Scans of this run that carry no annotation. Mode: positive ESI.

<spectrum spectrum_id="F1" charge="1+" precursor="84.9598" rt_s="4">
<masses>60.9859 61.0197 68.0476 68.0632</masses>
<heights>100 8 67 17</heights>
</spectrum>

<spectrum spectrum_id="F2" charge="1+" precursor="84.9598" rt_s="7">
<masses>84.9586</masses>
<heights>100</heights>
</spectrum>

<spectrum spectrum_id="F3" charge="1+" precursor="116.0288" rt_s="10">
<masses>61.0659 72.9374 73.0283 73.0538 73.0633 73.0769 89.9374 89.9676 99.1009</masses>
<heights>9 36 100 11 8 4 81 6 43</heights>
</spectrum>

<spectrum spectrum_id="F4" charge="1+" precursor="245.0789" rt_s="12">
<masses>82.0244 87.0761 113.9073 126.9463 126.9688 210.1442 211.8692 227.8833 227.9715 229.8723</masses>
<heights>17 5 100 41 8 9 22 73 5 32</heights>
</spectrum>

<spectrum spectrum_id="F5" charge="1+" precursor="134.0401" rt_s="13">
<masses>60.9866 61.0201 64.9258 92.0466 92.8999 109.0496 118.9217</masses>
<heights>100 5 6 24 10 19 12</heights>
</spectrum>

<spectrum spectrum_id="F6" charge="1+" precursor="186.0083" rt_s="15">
<masses>84.9595 85.9454 96.9603 98.9867 100.9563 101.9658 103.9601 104.0498 130.9078 142.9509</masses>
<heights>11 27 100 7 8 13 12 12 12 5</heights>
</spectrum>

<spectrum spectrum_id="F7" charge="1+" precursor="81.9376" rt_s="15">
<masses>81.9390 81.9758</masses>
<heights>100 6</heights>
</spectrum>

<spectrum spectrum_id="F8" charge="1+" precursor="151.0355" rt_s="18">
<masses>66.0197 67.0201 68.9822 69.9806 70.9811 84.9382 85.0506 95.0606 104.9595 111.0065</masses>
<heights>100 41 89 43 56 37 8 31 41 11</heights>
</spectrum>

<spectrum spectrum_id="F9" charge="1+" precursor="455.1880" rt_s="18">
<masses>342.8820 359.7717 359.8256 369.8305 379.7544 384.7452 391.2769 399.7073 418.7947 455.1858</masses>
<heights>16 45 44 34 57 74 42 58 16 100</heights>
</spectrum>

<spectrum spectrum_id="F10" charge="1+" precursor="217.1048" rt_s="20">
<masses>100.9196 113.8673 113.9065 134.9110 136.9302 176.1807 182.9174 195.8766 198.9290 200.9293</masses>
<heights>57 91 26 43 60 31 35 100 32 40</heights>
</spectrum>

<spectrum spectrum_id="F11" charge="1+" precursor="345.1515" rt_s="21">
<masses>84.9684 134.8817 136.0618 207.8481 232.8675 237.8308 242.8760 248.8318 249.8441 304.8690</masses>
<heights>16 21 100 34 20 24 56 55 20 27</heights>
</spectrum>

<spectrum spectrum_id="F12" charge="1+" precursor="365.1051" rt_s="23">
<masses>132.0418 156.8887 231.8047 259.3236 284.8307 289.0031 289.1371 301.8030 304.8184 319.8117</masses>
<heights>43 32 60 34 13 9 22 27 100 43</heights>
</spectrum>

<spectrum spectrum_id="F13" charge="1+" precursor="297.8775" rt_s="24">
<masses>92.9264 109.0721 136.9317 158.0673 204.9040 204.9649 235.2142 245.9903</masses>
<heights>13 16 7 54 100 5 7 19</heights>
</spectrum>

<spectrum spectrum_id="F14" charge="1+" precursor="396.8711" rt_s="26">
<masses>148.0592 176.1295 177.0647 288.8424 307.9190 312.8527 315.1410 326.9908 335.7901 342.8455</masses>
<heights>62 9 45 100 43 11 16 7 30 15</heights>
</spectrum>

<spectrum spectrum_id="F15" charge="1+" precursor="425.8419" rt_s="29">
<masses>92.0382 136.0638 302.3506 312.8320 317.2567 322.8152 345.0705 350.9692 367.9917 410.2326</masses>
<heights>23 81 17 43 100 15 28 13 13 71</heights>
</spectrum>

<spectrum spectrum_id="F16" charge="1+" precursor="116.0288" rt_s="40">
<masses>60.9857 61.0305 72.9392 74.9999 75.0259 76.9963 86.0166 102.0310</masses>
<heights>100 4 55 31 30 34 19 17</heights>
</spectrum>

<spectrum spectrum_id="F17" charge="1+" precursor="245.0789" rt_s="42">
<masses>80.8954 84.9634 156.8685 161.9337 167.9963 168.0607 205.1436 214.1365 214.8598 226.9224</masses>
<heights>19 14 14 10 100 7 6 8 25 11</heights>
</spectrum>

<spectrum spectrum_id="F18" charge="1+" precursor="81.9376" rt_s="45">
<masses>65.9661</masses>
<heights>100</heights>
</spectrum>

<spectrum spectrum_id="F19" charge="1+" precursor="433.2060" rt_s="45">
<masses>84.9607 155.0678 156.0746 247.1275 299.9145 343.7021 350.8180 358.7752 383.7403 391.1687</masses>
<heights>90 100 28 42 29 31 49 22 70 26</heights>
</spectrum>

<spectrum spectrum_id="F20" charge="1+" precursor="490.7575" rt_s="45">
<masses>130.0500 274.7932 384.7363 393.9439 413.2627 421.2572 434.7839 435.2096 449.7784 474.7581</masses>
<heights>40 34 100 22 61 56 33 65 39 16</heights>
</spectrum>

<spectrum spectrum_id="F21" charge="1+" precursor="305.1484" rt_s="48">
<masses>74.0606 88.9754 110.0595 138.9444 139.8828 140.9599 157.0260 185.0574 186.0565 259.1394</masses>
<heights>48 31 21 56 46 23 51 100 24 48</heights>
</spectrum>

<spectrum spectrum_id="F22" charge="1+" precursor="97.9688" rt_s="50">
<masses>62.9635 62.9717 66.0268 68.0493 68.0932 71.9282 77.0470 80.9730 81.0992</masses>
<heights>40 19 7 94 5 10 5 100 7</heights>
</spectrum>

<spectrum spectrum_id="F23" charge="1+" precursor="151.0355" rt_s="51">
<masses>66.0188 67.0198 68.0162 68.9342 68.9823 69.9833 70.9799 110.0077 112.0062</masses>
<heights>43 6 9 5 100 10 17 22 4</heights>
</spectrum>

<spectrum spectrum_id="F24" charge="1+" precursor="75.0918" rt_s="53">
<masses>64.8585</masses>
<heights>100</heights>
</spectrum>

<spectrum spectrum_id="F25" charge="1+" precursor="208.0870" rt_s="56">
<masses>140.0666 179.0410 189.0379 189.0757 206.0679 206.1288</masses>
<heights>7 22 100 8 79 5</heights>
</spectrum>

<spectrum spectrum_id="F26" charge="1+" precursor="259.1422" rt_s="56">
<masses>60.0541 112.1092 130.1421 183.0414 187.1474 193.1719 198.0605 201.8883 216.0002 226.1740</masses>
<heights>89 100 28 57 43 19 47 83 65 87</heights>
</spectrum>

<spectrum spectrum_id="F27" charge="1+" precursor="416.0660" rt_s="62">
<masses>104.1078 124.6917 175.7756 214.5134 221.2871 221.4745 280.0900 319.9825</masses>
<heights>100 7 8 11 9 13 60 8</heights>
</spectrum>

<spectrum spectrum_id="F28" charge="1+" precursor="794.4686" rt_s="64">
<masses>96.9193 138.9047 316.7768 478.4610 488.6577 548.6104 562.5872 610.5562 611.1791 668.5151</masses>
<heights>91 47 38 43 26 100 27 32 35 55</heights>
</spectrum>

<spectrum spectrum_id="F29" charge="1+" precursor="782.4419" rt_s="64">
<masses>80.9484 374.7394 546.6294 548.6021 548.6559 549.6750 550.6036 666.5212 668.5240 782.4398</masses>
<heights>100 39 19 61 19 17 96 30 38 28</heights>
</spectrum>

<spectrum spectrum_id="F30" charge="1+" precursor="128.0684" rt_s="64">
<masses>83.5656 84.0793 113.7910</masses>
<heights>5 100 13</heights>
</spectrum>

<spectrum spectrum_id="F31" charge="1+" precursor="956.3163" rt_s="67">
<masses>80.9460 128.0945 302.3169 323.3614 606.5747 664.5262 666.5197 782.4381 784.4420 893.6245</masses>
<heights>30 18 19 12 21 9 17 100 36 12</heights>
</spectrum>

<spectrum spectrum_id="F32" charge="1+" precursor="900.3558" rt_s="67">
<masses>80.9459 87.0093 104.8528 219.9268 610.5727 664.5155 666.5229 668.8184 784.4382 786.4369</masses>
<heights>29 19 21 31 28 19 49 41 100 58</heights>
</spectrum>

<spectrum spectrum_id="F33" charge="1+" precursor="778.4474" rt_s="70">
<masses>138.9052 256.8207 430.7000 544.6125 546.6116 548.6105 604.5690 606.5728 662.5338 720.4811</masses>
<heights>55 92 52 44 56 50 54 37 100 40</heights>
</spectrum>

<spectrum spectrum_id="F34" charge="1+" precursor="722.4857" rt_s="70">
<masses>138.9052 254.8172 256.8226 372.7364 374.7308 434.6846 488.6538 604.5708 608.5688 613.1564</masses>
<heights>64 21 76 100 88 45 91 28 50 22</heights>
</spectrum>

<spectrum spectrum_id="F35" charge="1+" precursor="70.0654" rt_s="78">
<masses>70.3613</masses>
<heights>100</heights>
</spectrum>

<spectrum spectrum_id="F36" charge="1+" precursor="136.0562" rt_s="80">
<masses>66.0407 78.0345 80.9466 92.0505 109.0508 109.0819 119.0328 120.0307 120.0604 131.0353</masses>
<heights>7 35 75 27 78 7 100 68 8 20</heights>
</spectrum>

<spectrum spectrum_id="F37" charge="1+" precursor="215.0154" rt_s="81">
<masses>80.9483 80.9735 80.9838 96.9239 106.0043 116.0695 116.0992 157.0944 157.1398 186.2281</masses>
<heights>99 10 5 21 8 70 7 100 8 18</heights>
</spectrum>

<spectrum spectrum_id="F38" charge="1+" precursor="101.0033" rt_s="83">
<masses>60.0805</masses>
<heights>100</heights>
</spectrum>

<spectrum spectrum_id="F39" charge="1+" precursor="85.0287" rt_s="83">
<masses>62.1837 85.0259</masses>
<heights>41 100</heights>
</spectrum>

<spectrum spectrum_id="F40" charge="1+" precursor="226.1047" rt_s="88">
<masses>70.0656 86.0618 92.0181 142.0853 142.1184 142.1342</masses>
<heights>100 32 5 69 8 5</heights>
</spectrum>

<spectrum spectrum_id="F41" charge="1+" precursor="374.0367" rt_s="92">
<masses>80.9474 82.9448 112.9590 191.0372 205.9855 213.0226 253.0142 299.0011 340.0502 374.0357</masses>
<heights>21 62 16 23 19 13 14 18 42 100</heights>
</spectrum>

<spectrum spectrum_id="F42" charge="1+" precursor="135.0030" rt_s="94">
<masses>83.0710 83.0948 83.1107 110.0359 110.0631 131.1201</masses>
<heights>100 12 5 75 6 9</heights>
</spectrum>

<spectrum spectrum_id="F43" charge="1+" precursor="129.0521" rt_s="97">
<masses>72.0729 83.0592 83.1138 84.0425 84.9600 85.0084</masses>
<heights>8 75 20 13 100 10</heights>
</spectrum>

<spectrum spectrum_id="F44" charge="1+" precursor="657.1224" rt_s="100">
<masses>275.0064 288.0641 300.0552 352.0526 384.0214 472.0503 528.0770 529.0780 639.1188 657.1227</masses>
<heights>11 10 12 8 11 9 14 10 7 100</heights>
</spectrum>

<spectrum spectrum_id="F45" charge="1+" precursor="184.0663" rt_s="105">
<masses>60.0432 70.0287 96.9596 97.0998 98.9807 99.0699 113.0033 114.0082 123.1126 124.9985</masses>
<heights>38 42 31 26 24 12 18 23 12 100</heights>
</spectrum>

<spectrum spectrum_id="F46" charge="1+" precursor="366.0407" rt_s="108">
<masses>132.9873 144.0254 174.0117 192.0272 201.0256 216.0409 243.0380 245.0232 262.0303 348.0289</masses>
<heights>90 21 20 100 23 24 24 24 20 53</heights>
</spectrum>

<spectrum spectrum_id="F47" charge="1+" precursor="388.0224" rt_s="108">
<masses>80.9479 126.9731 132.9870 147.0764 172.9752 214.0054 223.9142 244.9132 284.0096 388.0217</masses>
<heights>40 83 100 57 37 83 33 33 97 25</heights>
</spectrum>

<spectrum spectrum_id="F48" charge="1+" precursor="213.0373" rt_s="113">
<masses>98.0224 98.0591 105.9344 140.9360 155.0889 169.1292 169.1634 198.0885</masses>
<heights>99 8 5 26 43 100 10 68</heights>
</spectrum>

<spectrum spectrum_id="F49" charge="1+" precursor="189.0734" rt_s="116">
<masses>84.0819 84.1151 98.9361 116.9916 134.0604 134.1129 146.0559 149.9506 156.0603 171.0601</masses>
<heights>100 8 31 24 60 5 43 47 89 27</heights>
</spectrum>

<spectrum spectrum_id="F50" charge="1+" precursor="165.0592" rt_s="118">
<masses>84.9187 84.9610 85.0376 96.0522 96.0938 123.0418</masses>
<heights>14 100 5 59 4 15</heights>
</spectrum>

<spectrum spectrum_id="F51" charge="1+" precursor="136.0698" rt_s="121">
<masses>65.0119 68.0495 77.0402 77.0805 96.0537 96.9467</masses>
<heights>27 44 100 7 80 5</heights>
</spectrum>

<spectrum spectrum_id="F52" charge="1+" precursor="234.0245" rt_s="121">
<masses>176.0636 200.0903</masses>
<heights>100 41</heights>
</spectrum>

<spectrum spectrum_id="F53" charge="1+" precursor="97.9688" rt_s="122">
<masses>68.9595 94.3155</masses>
<heights>100 46</heights>
</spectrum>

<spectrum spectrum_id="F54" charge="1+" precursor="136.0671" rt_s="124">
<masses>80.0503 80.0874 96.0533 119.1195 121.0382 121.0698 121.0832</masses>
<heights>90 6 31 16 100 13 5</heights>
</spectrum>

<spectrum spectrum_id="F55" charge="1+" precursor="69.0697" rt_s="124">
<masses>69.4102</masses>
<heights>100</heights>
</spectrum>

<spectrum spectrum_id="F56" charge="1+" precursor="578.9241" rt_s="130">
<masses>136.0604 176.0633 231.0725 428.7036 452.7089 539.0316 560.6930 560.9077 561.7493 562.9152</masses>
<heights>100 41 27 5 19 19 15 19 7 27</heights>
</spectrum>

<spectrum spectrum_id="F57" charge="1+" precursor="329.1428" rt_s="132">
<masses>82.9441 136.0628 176.0668 268.1899 285.0523 286.9171 326.8907</masses>
<heights>31 38 100 26 21 6 16</heights>
</spectrum>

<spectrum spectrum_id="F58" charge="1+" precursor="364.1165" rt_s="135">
<masses>76.0197 84.0430 89.0398 130.0499 167.0533 171.0561 176.0660 179.0479 231.0411 233.0570</masses>
<heights>74 85 70 66 80 44 66 100 47 50</heights>
</spectrum>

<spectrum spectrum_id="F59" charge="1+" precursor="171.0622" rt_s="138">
<masses>85.0634 85.9428 85.9693 88.9543 90.9022 96.9598 96.9925 97.9649 143.9588 167.9643</masses>
<heights>53 62 6 8 100 54 5 10 5 7</heights>
</spectrum>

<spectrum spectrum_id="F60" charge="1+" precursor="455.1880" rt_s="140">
<masses>183.1276 192.1839 226.0450 245.9059 256.0788 298.9440 312.8381 329.8919 378.7807 455.1902</masses>
<heights>8 8 18 9 39 16 50 9 16 100</heights>
</spectrum>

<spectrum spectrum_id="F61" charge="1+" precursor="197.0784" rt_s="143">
<masses>61.9968 79.0542 80.9466 81.0976 91.1093 92.9668 93.0053 96.0563 96.9591 107.0288</masses>
<heights>100 26 89 28 12 89 6 68 92 14</heights>
</spectrum>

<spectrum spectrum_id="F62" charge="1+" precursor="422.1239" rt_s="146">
<masses>97.0264 154.0329 177.0329 201.0025 260.9012 275.0648 276.0713 347.0904 352.8972 375.2850</masses>
<heights>49 43 67 91 100 45 63 24 81 31</heights>
</spectrum>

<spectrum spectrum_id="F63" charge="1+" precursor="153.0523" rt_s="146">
<masses>70.9782 80.9993 98.0969 99.0784 110.0713 134.9894 137.1801</masses>
<heights>36 57 79 37 100 9 18</heights>
</spectrum>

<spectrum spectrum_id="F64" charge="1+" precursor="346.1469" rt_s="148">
<masses>71.9637 72.0801 91.0401 125.0269 136.0614 178.0719 230.1736 274.7200 311.2138 346.1451</masses>
<heights>4 9 7 19 10 18 7 7 8 100</heights>
</spectrum>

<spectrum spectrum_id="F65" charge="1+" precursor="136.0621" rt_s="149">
<masses>64.9551 64.9790 79.8999 86.9018 94.0667 96.9378 96.9836 107.0472 121.0398 136.0600</masses>
<heights>45 5 27 7 34 100 5 26 10 54</heights>
</spectrum>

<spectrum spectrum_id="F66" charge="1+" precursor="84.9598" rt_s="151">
<masses>69.8847 84.9603</masses>
<heights>100 71</heights>
</spectrum>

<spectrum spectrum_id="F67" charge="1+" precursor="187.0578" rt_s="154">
<masses>69.0705 73.0632 73.9358 82.9786 84.9583 87.0994 101.9643 102.9487 112.9925 128.9607</masses>
<heights>33 25 58 64 40 71 100 69 30 38</heights>
</spectrum>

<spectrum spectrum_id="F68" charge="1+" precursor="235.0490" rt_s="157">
<masses>100.9911 142.9998 145.0170 152.9035 157.0199 170.9154 187.0260 189.0417 190.0464 198.9261</masses>
<heights>65 25 100 9 17 16 13 20 13 12</heights>
</spectrum>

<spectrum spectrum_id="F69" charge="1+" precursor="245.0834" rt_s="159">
<masses>99.9601 119.0904 147.0447 147.0668 160.8950 230.1734</masses>
<heights>33 11 42 7 100 63</heights>
</spectrum>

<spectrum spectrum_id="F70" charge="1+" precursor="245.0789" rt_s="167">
<masses>106.0864 106.1166 106.1309 129.1006 163.9072 163.9811 180.1349 215.0856 221.2767 228.2504</masses>
<heights>100 6 5 34 92 7 56 51 4 33</heights>
</spectrum>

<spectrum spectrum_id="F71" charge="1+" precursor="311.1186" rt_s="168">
<masses>136.0619 136.9323 150.0284 167.0515 178.0764 222.0614 239.0885 251.0848 254.8674 311.1184</masses>
<heights>73 40 70 72 46 43 52 100 54 55</heights>
</spectrum>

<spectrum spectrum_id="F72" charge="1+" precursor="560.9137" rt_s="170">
<masses>97.0270 136.0618 252.0020 400.9741 426.7193 434.1252 449.7242 474.8792 483.6527 539.7455</masses>
<heights>81 100 40 46 33 37 36 37 28 52</heights>
</spectrum>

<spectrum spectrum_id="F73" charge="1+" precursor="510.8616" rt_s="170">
<masses>213.0590 362.3244 397.0030 404.9492 405.8455 416.7283 446.2916 446.6796 502.5349 510.8622</masses>
<heights>100 28 34 79 24 55 70 26 40 25</heights>
</spectrum>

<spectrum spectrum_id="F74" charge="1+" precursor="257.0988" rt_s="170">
<masses>64.0653 98.9523 110.0974 117.0518 135.0559 177.0652 190.9560 216.8243 217.8682 221.0956</masses>
<heights>19 30 59 55 58 54 39 35 100 15</heights>
</spectrum>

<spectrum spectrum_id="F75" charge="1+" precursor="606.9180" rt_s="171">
<masses>69.0327 136.0617 164.0542 350.9911 353.8411 476.2691 530.6820 560.9099 567.4784 572.5609</masses>
<heights>81 82 66 65 24 20 21 100 42 22</heights>
</spectrum>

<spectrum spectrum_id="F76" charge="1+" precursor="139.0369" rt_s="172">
<masses>70.9593 72.9374 73.0650 84.9364 97.9687 98.8964 98.9607</masses>
<heights>8 30 10 15 100 21 12</heights>
</spectrum>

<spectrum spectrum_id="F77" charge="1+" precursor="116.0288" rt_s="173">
<masses>60.9862 61.0084 61.0197 75.0017 75.0269 75.0484 88.0137 88.0308 90.9026 90.9367</masses>
<heights>100 9 6 62 32 5 25 7 52 5</heights>
</spectrum>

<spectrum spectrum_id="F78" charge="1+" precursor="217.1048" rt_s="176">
<masses>60.0770 85.0295 99.0425 116.9573 136.9202 143.9872 187.0179 192.1005 197.8679 217.1046</masses>
<heights>25 100 55 42 83 50 35 42 52 17</heights>
</spectrum>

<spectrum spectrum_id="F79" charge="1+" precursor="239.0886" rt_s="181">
<masses>72.9352 74.9275 130.0278 136.0579 162.0750 164.9819 172.8582 192.9894 208.9224 234.2877</masses>
<heights>35 38 62 15 100 76 31 17 47 21</heights>
</spectrum>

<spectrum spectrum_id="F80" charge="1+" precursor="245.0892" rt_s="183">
<masses>60.0437 84.0423 84.9578 113.0044 116.0141 130.0488 177.0629 184.1088 188.9042 209.0909</masses>
<heights>77 72 30 29 37 100 29 69 41 34</heights>
</spectrum>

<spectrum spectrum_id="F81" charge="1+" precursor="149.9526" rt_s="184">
<masses>65.9259 66.0186 67.9343 68.9357 68.9825 69.9861 70.9784 82.0112 108.9248 135.0296</masses>
<heights>44 100 40 30 100 47 28 34 36 68</heights>
</spectrum>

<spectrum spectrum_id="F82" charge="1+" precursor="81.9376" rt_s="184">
<masses>62.5344 62.6136 62.7190 72.9382 81.9372</masses>
<heights>3 5 3 14 100</heights>
</spectrum>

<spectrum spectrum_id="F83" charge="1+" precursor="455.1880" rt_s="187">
<masses>136.0603 136.0984 234.9155 365.7799 407.8435 438.1663 442.6672 455.1835</masses>
<heights>100 7 6 25 31 5 15 93</heights>
</spectrum>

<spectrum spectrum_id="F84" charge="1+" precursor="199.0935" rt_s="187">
<masses>60.0439 62.0579 74.9324 85.0640 102.0923 118.9986 123.1141 161.1748 181.0852</masses>
<heights>44 42 37 27 100 64 52 5 13</heights>
</spectrum>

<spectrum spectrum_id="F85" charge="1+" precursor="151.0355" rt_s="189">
<masses>67.0154 67.9338 68.0162 68.9819 69.0333 70.9798 78.9837 102.9434 107.0154 135.0622</masses>
<heights>29 24 27 100 34 16 28 27 18 25</heights>
</spectrum>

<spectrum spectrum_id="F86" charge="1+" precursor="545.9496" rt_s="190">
<masses>136.0602 258.0572 260.0022 314.8701 391.7343 396.7695 439.8368 490.5569 499.7070 511.0551</masses>
<heights>27 19 31 44 20 31 27 100 30 23</heights>
</spectrum>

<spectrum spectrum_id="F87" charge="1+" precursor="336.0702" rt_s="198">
<masses>124.9056 125.0931 133.0336 136.0604 171.0742 199.8513 210.8178 219.0811 264.8644 278.8900</masses>
<heights>100 74 20 48 31 23 80 61 14 26</heights>
</spectrum>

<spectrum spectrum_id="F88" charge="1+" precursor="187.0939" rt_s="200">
<masses>91.0523 91.0727 98.9735 100.9595 101.9646 101.9959 102.0106 124.9719 125.0024 169.7964</masses>
<heights>81 14 91 84 100 8 7 57 7 18</heights>
</spectrum>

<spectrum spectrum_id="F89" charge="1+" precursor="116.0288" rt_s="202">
<masses>70.0639 72.9857 73.0273 73.0866 75.0012 90.9021</masses>
<heights>34 28 40 9 67 100</heights>
</spectrum>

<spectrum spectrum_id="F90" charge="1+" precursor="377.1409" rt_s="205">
<masses>103.0209 130.0473 147.0641 162.0233 251.0731 261.8866 290.9174 303.0990 343.0776 377.1428</masses>
<heights>22 25 32 16 14 15 25 16 14 100</heights>
</spectrum>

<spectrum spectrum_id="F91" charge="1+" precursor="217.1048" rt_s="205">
<masses>71.9472 81.0442 83.0477 102.9426 133.8762 136.9285 176.0873 183.1228 198.9279 217.1055</masses>
<heights>95 95 38 73 50 38 61 65 38 100</heights>
</spectrum>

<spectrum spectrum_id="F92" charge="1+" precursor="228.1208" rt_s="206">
<masses>84.9613 98.0580 112.0495 125.0454 128.9085 148.9180 153.9725 155.8916 169.9054 187.8295</masses>
<heights>71 38 100 21 64 75 19 41 38 27</heights>
</spectrum>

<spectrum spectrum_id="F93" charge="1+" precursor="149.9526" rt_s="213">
<masses>64.9358 66.0172 66.9328 67.9358 68.0151 68.9818 105.9609 108.0495 108.9248 110.0068</masses>
<heights>63 24 100 15 16 76 57 18 48 18</heights>
</spectrum>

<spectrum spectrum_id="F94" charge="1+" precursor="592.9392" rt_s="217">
<masses>136.0604 166.0823 210.0481 409.9286 419.9647 491.8027 500.7899 538.8450 560.9101 563.3422</masses>
<heights>100 28 39 30 25 26 22 32 96 53</heights>
</spectrum>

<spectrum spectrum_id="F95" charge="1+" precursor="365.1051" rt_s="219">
<masses>87.0415 141.0755 185.0401 195.1128 203.0504 204.0333 245.3093 263.8186 303.0371 305.8311</masses>
<heights>22 32 44 100 40 51 20 66 18 65</heights>
</spectrum>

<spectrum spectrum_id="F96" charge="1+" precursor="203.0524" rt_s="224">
<masses>62.0599 83.0147 84.9573 102.0903 121.0660 123.1297 130.9026 186.8894</masses>
<heights>100 32 12 46 38 6 37 11</heights>
</spectrum>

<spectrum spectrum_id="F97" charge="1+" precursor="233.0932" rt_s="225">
<masses>86.0064 110.0700 144.0665 152.9001 155.9905 184.9368 208.0750 215.9570 216.9378 222.8819</masses>
<heights>100 30 63 32 30 58 63 64 48 72</heights>
</spectrum>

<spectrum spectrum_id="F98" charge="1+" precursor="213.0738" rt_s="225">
<masses>72.0798 77.8901 101.9394 126.9670 128.1138 131.0167 140.9133 140.9264 178.0616 180.8584</masses>
<heights>100 14 28 39 7 54 23 6 77 19</heights>
</spectrum>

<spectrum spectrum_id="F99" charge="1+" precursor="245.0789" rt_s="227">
<masses>70.0464 84.0435 113.0037 124.9572 125.0590 126.8735 139.8786 140.9981 208.9246 229.8451</masses>
<heights>16 53 72 40 100 62 96 37 18 17</heights>
</spectrum>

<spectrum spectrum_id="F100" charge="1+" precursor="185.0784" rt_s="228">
<masses>72.9345 83.9727 96.9596 98.0234 98.9604 99.9704 100.9567 106.9730 112.0756 123.1151</masses>
<heights>28 22 100 15 45 34 26 40 50 36</heights>
</spectrum>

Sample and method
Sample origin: Homo sapiens
Acquired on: 6540 Q-TOF LC/MS
Treatment: unstimulated control
Time: 16 h
Material: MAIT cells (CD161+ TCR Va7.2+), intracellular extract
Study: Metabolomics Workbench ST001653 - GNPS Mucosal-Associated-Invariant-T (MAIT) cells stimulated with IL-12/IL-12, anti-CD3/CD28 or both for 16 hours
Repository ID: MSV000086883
